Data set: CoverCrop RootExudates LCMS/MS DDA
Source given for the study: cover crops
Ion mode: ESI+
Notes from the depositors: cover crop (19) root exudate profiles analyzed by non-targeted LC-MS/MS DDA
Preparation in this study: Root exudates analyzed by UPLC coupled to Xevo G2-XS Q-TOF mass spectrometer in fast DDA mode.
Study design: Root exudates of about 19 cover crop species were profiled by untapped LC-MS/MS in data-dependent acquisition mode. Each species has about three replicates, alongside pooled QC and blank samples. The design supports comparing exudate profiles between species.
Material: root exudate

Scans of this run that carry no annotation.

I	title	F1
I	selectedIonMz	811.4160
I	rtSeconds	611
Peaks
peak 811.417 I=100
peak 794.561 I=3
peak 765.184 I=4
peak 749.520 I=3
peak 725.975 I=3
peak 707.476 I=3
peak 685.386 I=3
peak 684.288 I=3
peak 683.819 I=3
peak 635.980 I=3
peak 574.604 I=3
peak 553.191 I=2
peak 551.534 I=3
peak 551.513 I=2
peak 517.098 I=3
peak 497.696 I=3
peak 467.213 I=3
peak 448.979 I=4
peak 416.222 I=4
peak 409.198 I=8
peak 352.274 I=3
peak 175.109 I=5

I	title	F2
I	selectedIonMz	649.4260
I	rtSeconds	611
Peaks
peak 619.357 I=46
peak 609.422 I=38
peak 608.221 I=42
peak 608.184 I=38
peak 606.406 I=38
peak 573.287 I=38
peak 527.970 I=100
peak 527.566 I=63
peak 523.251 I=44
peak 507.212 I=65
peak 507.122 I=46
peak 499.283 I=71
peak 487.734 I=69
peak 467.081 I=38
peak 451.092 I=48
peak 429.095 I=42
peak 371.171 I=67
peak 319.017 I=85
peak 183.029 I=44
peak 147.008 I=81
peak 83.086 I=37
peak 79.057 I=40

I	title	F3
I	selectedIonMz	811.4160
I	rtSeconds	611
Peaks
peak 811.415 I=100
peak 782.320 I=4
peak 775.785 I=4
peak 772.349 I=4
peak 771.289 I=16
peak 753.308 I=4
peak 731.153 I=8
peak 724.965 I=5
peak 692.388 I=5
peak 652.680 I=4
peak 611.796 I=5
peak 609.484 I=4
peak 462.355 I=4
peak 461.262 I=4
peak 422.232 I=4
peak 368.024 I=4
peak 365.160 I=8
peak 175.095 I=4
peak 133.082 I=4

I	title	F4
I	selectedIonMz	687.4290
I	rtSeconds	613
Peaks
peak 687.432 I=100
peak 676.471 I=8
peak 666.807 I=7
peak 647.192 I=8
peak 646.244 I=6
peak 646.077 I=6
peak 643.068 I=7
peak 641.358 I=7
peak 603.002 I=6
peak 540.970 I=7
peak 513.192 I=6
peak 467.229 I=9
peak 409.289 I=6
peak 402.144 I=6
peak 392.791 I=7
peak 389.185 I=9
peak 366.225 I=6
peak 346.203 I=9
peak 317.210 I=6
peak 297.121 I=8
peak 184.074 I=10
peak 113.076 I=15

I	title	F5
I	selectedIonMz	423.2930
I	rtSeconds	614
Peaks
peak 408.739 I=13
peak 393.300 I=11
peak 383.252 I=7
peak 383.192 I=9
peak 382.229 I=12
peak 377.336 I=9
peak 377.319 I=17
peak 376.417 I=16
peak 376.336 I=20
peak 376.320 I=57
peak 374.102 I=8
peak 367.180 I=7
peak 338.191 I=7
peak 291.178 I=13
peak 282.191 I=23
peak 281.186 I=100
peak 264.182 I=27
peak 263.172 I=51
peak 263.161 I=11
peak 250.189 I=41
peak 140.078 I=10
peak 133.100 I=13

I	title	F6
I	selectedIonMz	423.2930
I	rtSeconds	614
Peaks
peak 423.289 I=12
peak 406.190 I=10
peak 383.224 I=16
peak 377.328 I=20
peak 376.325 I=99
peak 376.303 I=16
peak 282.188 I=12
peak 281.198 I=42
peak 281.181 I=100
peak 264.187 I=48
peak 263.186 I=53
peak 263.172 I=19
peak 255.217 I=11
peak 227.071 I=15
peak 215.183 I=7
peak 172.179 I=7
peak 149.129 I=15
peak 149.028 I=8
peak 124.121 I=14
peak 121.106 I=12
peak 111.084 I=7
peak 107.084 I=14

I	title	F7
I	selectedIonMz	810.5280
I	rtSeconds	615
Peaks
peak 801.360 I=35
peak 795.554 I=31
peak 793.521 I=47
peak 775.404 I=36
peak 756.339 I=24
peak 751.067 I=24
peak 661.473 I=44
peak 551.531 I=57
peak 510.723 I=29
peak 495.059 I=29
peak 465.281 I=27
peak 460.769 I=27
peak 337.960 I=29
peak 329.186 I=100
peak 320.226 I=44
peak 273.221 I=24
peak 247.198 I=30
peak 235.136 I=26
peak 209.192 I=34
peak 190.134 I=30
peak 166.089 I=53
peak 89.060 I=24

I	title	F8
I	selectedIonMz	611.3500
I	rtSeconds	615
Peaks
peak 590.004 I=93
peak 575.334 I=73
peak 569.313 I=40
peak 565.393 I=57
peak 559.300 I=40
peak 487.282 I=35
peak 467.225 I=36
peak 443.195 I=38
peak 438.278 I=31
peak 408.425 I=56
peak 395.225 I=32
peak 387.099 I=31
peak 380.092 I=40
peak 379.248 I=100
peak 371.163 I=43
peak 343.706 I=31
peak 309.208 I=51
peak 260.953 I=30
peak 181.202 I=30
peak 133.089 I=31
peak 100.987 I=47
peak 89.059 I=36

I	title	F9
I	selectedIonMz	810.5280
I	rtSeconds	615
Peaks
peak 810.540 I=100
peak 793.531 I=20
peak 636.335 I=15
peak 615.521 I=17
peak 609.209 I=13
peak 570.962 I=10
peak 551.508 I=10
peak 550.528 I=34
peak 500.222 I=19
peak 492.003 I=11
peak 421.118 I=9
peak 415.229 I=12
peak 381.302 I=10
peak 368.216 I=9
peak 265.163 I=15
peak 247.211 I=32
peak 225.147 I=21
peak 201.112 I=9
peak 184.886 I=10
peak 177.110 I=10
peak 131.066 I=9
peak 117.092 I=13

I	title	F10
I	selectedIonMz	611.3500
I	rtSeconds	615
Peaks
peak 611.348 I=100
peak 592.398 I=5
peak 573.330 I=7
peak 565.039 I=7
peak 482.267 I=6
peak 467.210 I=6
peak 467.175 I=6
peak 441.327 I=5
peak 438.234 I=6
peak 413.120 I=8
peak 374.150 I=6
peak 371.166 I=6
peak 355.760 I=18
peak 330.869 I=6
peak 329.163 I=10
peak 327.203 I=5
peak 291.001 I=7
peak 283.177 I=7
peak 273.150 I=5
peak 230.159 I=8
peak 223.144 I=5
peak 168.019 I=6

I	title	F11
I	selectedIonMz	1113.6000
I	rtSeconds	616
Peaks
peak 1113.585 I=100
peak 1107.922 I=5
peak 1100.823 I=5
peak 1096.091 I=6
peak 1084.801 I=11
peak 1081.876 I=8
peak 1076.311 I=5
peak 1072.970 I=5
peak 1046.431 I=5
peak 1029.934 I=7
peak 989.184 I=7
peak 901.497 I=11
peak 876.207 I=12
peak 803.430 I=7
peak 691.518 I=5
peak 678.040 I=7
peak 550.369 I=8
peak 387.132 I=5

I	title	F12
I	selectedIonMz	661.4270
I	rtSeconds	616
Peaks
peak 661.434 I=100
peak 620.428 I=13
peak 619.990 I=13
peak 617.440 I=25
peak 604.043 I=12
peak 562.297 I=14
peak 531.192 I=17
peak 495.208 I=21
peak 493.294 I=30
peak 476.128 I=14
peak 462.242 I=23
peak 398.291 I=12
peak 393.167 I=15
peak 379.289 I=12
peak 371.161 I=22
peak 341.177 I=27
peak 292.109 I=13
peak 186.118 I=24
peak 165.082 I=18
peak 133.087 I=58
peak 121.071 I=13
peak 85.104 I=13

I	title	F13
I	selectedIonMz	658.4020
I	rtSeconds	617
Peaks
peak 658.402 I=100
peak 652.779 I=23
peak 624.262 I=16
peak 622.287 I=16
peak 613.334 I=19
peak 612.356 I=18
peak 578.292 I=19
peak 573.347 I=17
peak 571.327 I=20
peak 543.978 I=18
peak 515.791 I=25
peak 494.779 I=16
peak 485.297 I=40
peak 451.246 I=18
peak 405.174 I=34
peak 371.162 I=38
peak 335.139 I=17
peak 317.170 I=16
peak 210.119 I=26
peak 155.095 I=19
peak 144.081 I=51
peak 71.087 I=30

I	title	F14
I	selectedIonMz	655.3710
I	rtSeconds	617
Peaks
peak 655.372 I=100
peak 637.391 I=6
peak 618.376 I=12
peak 592.802 I=6
peak 589.359 I=9
peak 564.306 I=7
peak 502.128 I=5
peak 467.199 I=5
peak 456.790 I=10
peak 435.769 I=8
peak 426.913 I=6
peak 411.335 I=7
peak 398.201 I=5
peak 371.159 I=6
peak 351.183 I=10
peak 321.013 I=5
peak 307.195 I=6
peak 233.172 I=5
peak 159.134 I=8
peak 133.089 I=7
peak 117.102 I=7
peak 102.065 I=5

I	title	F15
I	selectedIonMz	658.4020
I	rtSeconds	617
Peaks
peak 618.322 I=37
peak 615.838 I=35
peak 611.328 I=45
peak 603.674 I=34
peak 551.602 I=32
peak 543.489 I=100
peak 508.591 I=37
peak 505.244 I=35
peak 485.800 I=34
peak 471.246 I=32
peak 470.495 I=42
peak 447.239 I=58
peak 430.017 I=77
peak 404.785 I=37
peak 335.911 I=34
peak 311.216 I=53
peak 291.193 I=32
peak 278.976 I=42
peak 267.966 I=53
peak 231.123 I=32
peak 215.087 I=39
peak 144.100 I=32

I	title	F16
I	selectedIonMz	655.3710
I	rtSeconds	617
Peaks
peak 648.379 I=47
peak 627.336 I=31
peak 627.015 I=100
peak 597.339 I=39
peak 569.184 I=30
peak 556.258 I=31
peak 534.666 I=43
peak 533.088 I=32
peak 532.910 I=34
peak 528.091 I=49
peak 486.172 I=31
peak 386.252 I=42
peak 381.169 I=27
peak 359.211 I=49
peak 299.209 I=75
peak 230.150 I=34
peak 208.142 I=45
peak 205.155 I=34
peak 195.096 I=31
peak 177.113 I=55
peak 117.095 I=27
peak 115.071 I=31

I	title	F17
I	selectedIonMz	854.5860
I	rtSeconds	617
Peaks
peak 854.587 I=100
peak 848.084 I=2
peak 838.596 I=4
peak 838.563 I=7
peak 838.523 I=2
peak 837.568 I=5
peak 837.532 I=3
peak 824.320 I=2
peak 792.254 I=2
peak 785.009 I=2
peak 673.907 I=4
peak 591.808 I=2
peak 552.817 I=2
peak 453.201 I=2
peak 335.273 I=2
peak 318.263 I=2
peak 247.201 I=2
peak 219.124 I=2
peak 177.114 I=3
peak 175.098 I=5
peak 133.094 I=2
peak 133.084 I=6

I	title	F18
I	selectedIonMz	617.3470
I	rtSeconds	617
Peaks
peak 613.101 I=35
peak 598.972 I=69
peak 591.063 I=24
peak 576.369 I=65
peak 397.216 I=26
peak 371.160 I=21
peak 327.953 I=26
peak 325.239 I=33
peak 317.246 I=22
peak 291.226 I=78
peak 255.231 I=53
peak 235.078 I=27
peak 177.107 I=53
peak 154.970 I=23
peak 147.081 I=47
peak 141.921 I=41
peak 133.089 I=100
peak 128.071 I=55
peak 121.063 I=26
peak 102.070 I=43
peak 99.050 I=37
peak 89.061 I=32

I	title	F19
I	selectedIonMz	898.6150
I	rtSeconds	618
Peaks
peak 898.607 I=100
peak 882.613 I=4
peak 881.600 I=4
peak 881.574 I=11
peak 859.253 I=6
peak 848.482 I=3
peak 820.330 I=3
peak 812.936 I=5
peak 737.763 I=4
peak 728.911 I=6
peak 688.208 I=5
peak 494.269 I=3
peak 469.175 I=6
peak 377.274 I=3
peak 335.258 I=3
peak 263.160 I=3
peak 245.138 I=3
peak 221.136 I=7
peak 219.125 I=3
peak 177.104 I=3
peak 131.076 I=7
peak 99.116 I=6

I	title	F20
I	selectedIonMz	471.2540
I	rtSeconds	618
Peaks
peak 471.257 I=7
peak 390.850 I=5
peak 390.202 I=4
peak 373.174 I=9
peak 372.155 I=9
peak 371.154 I=8
peak 349.172 I=100
peak 349.149 I=5
peak 344.744 I=6
peak 245.091 I=4
peak 219.015 I=5
peak 174.036 I=5
peak 125.025 I=4
peak 117.090 I=7

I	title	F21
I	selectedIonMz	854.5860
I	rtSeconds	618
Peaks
peak 854.589 I=100
peak 838.564 I=8
peak 837.553 I=7
peak 826.432 I=2
peak 814.958 I=2
peak 753.335 I=4
peak 750.531 I=3
peak 627.115 I=3
peak 555.019 I=2
peak 506.372 I=4
peak 317.253 I=3
peak 309.188 I=3
peak 301.086 I=2
peak 291.238 I=4
peak 291.227 I=4
peak 273.228 I=8
peak 264.240 I=3
peak 235.137 I=3
peak 177.114 I=5
peak 133.095 I=2
peak 133.083 I=6
peak 89.067 I=2

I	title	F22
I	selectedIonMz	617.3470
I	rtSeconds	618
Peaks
peak 559.528 I=66
peak 554.308 I=29
peak 538.302 I=48
peak 500.111 I=27
peak 447.246 I=21
peak 419.202 I=47
peak 408.055 I=52
peak 403.274 I=23
peak 393.897 I=27
peak 387.109 I=22
peak 372.170 I=30
peak 337.200 I=25
peak 319.236 I=24
peak 319.220 I=22
peak 303.145 I=32
peak 291.239 I=48
peak 271.158 I=22
peak 263.198 I=100
peak 259.091 I=36
peak 188.108 I=34
peak 149.108 I=22
peak 133.087 I=87

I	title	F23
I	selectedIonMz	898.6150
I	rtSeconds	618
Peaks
peak 898.620 I=100
peak 882.584 I=10
peak 882.427 I=4
peak 881.618 I=5
peak 881.593 I=9
peak 814.145 I=3
peak 797.258 I=5
peak 756.459 I=3
peak 711.204 I=4
peak 703.929 I=4
peak 664.410 I=4
peak 627.560 I=5
peak 574.011 I=3
peak 571.059 I=5
peak 493.099 I=4
peak 291.242 I=4
peak 282.103 I=4
peak 221.138 I=4
peak 178.110 I=4
peak 177.132 I=3
peak 177.108 I=7
peak 133.085 I=11

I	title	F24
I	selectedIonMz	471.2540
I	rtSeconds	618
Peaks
peak 471.253 I=7
peak 436.250 I=5
peak 430.229 I=9
peak 390.199 I=12
peak 371.161 I=15
peak 367.174 I=4
peak 349.172 I=100
peak 348.730 I=5
peak 291.201 I=5
peak 236.164 I=5
peak 133.087 I=8
peak 121.065 I=7

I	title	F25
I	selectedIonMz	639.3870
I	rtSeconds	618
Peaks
peak 639.380 I=100
peak 593.159 I=5
peak 536.238 I=1
peak 533.123 I=2
peak 487.234 I=2
peak 471.086 I=2
peak 442.919 I=2
peak 435.886 I=2
peak 431.197 I=2
peak 414.280 I=2
peak 371.171 I=1
peak 336.236 I=3
peak 327.167 I=1

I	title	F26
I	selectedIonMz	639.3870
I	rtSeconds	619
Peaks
peak 637.745 I=42
peak 606.365 I=46
peak 596.841 I=41
peak 580.848 I=41
peak 573.356 I=47
peak 540.795 I=41
peak 536.661 I=100
peak 497.190 I=46
peak 491.379 I=61
peak 476.248 I=68
peak 445.211 I=56
peak 440.232 I=41
peak 439.855 I=41
peak 381.188 I=71
peak 352.754 I=44
peak 348.172 I=44
peak 338.250 I=70
peak 298.131 I=44
peak 281.842 I=42
peak 186.098 I=41
peak 102.075 I=59

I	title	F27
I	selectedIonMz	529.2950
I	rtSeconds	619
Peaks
peak 501.306 I=18
peak 487.938 I=23
peak 404.139 I=24
peak 365.164 I=26
peak 365.142 I=100
peak 168.095 I=20

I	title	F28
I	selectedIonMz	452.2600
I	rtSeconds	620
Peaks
peak 371.188 I=7
peak 371.164 I=100
peak 117.023 I=5

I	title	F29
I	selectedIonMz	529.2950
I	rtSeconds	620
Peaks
peak 489.303 I=73
peak 489.230 I=71
peak 488.255 I=87
peak 429.291 I=82
peak 392.242 I=59
peak 366.143 I=70
peak 365.149 I=100
peak 356.371 I=56
peak 231.120 I=62
peak 210.086 I=62

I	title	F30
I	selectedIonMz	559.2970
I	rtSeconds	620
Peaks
peak 537.784 I=18
peak 519.064 I=14
peak 518.283 I=15
peak 518.193 I=14
peak 501.383 I=14
peak 372.160 I=15
peak 351.192 I=27
peak 349.991 I=14
peak 336.148 I=30
peak 305.163 I=25
peak 291.189 I=14
peak 287.146 I=20
peak 277.219 I=16
peak 268.205 I=100
peak 255.241 I=17
peak 226.961 I=14
peak 207.120 I=15
peak 201.131 I=17
peak 165.097 I=15
peak 144.069 I=14
peak 129.095 I=14
peak 87.048 I=25
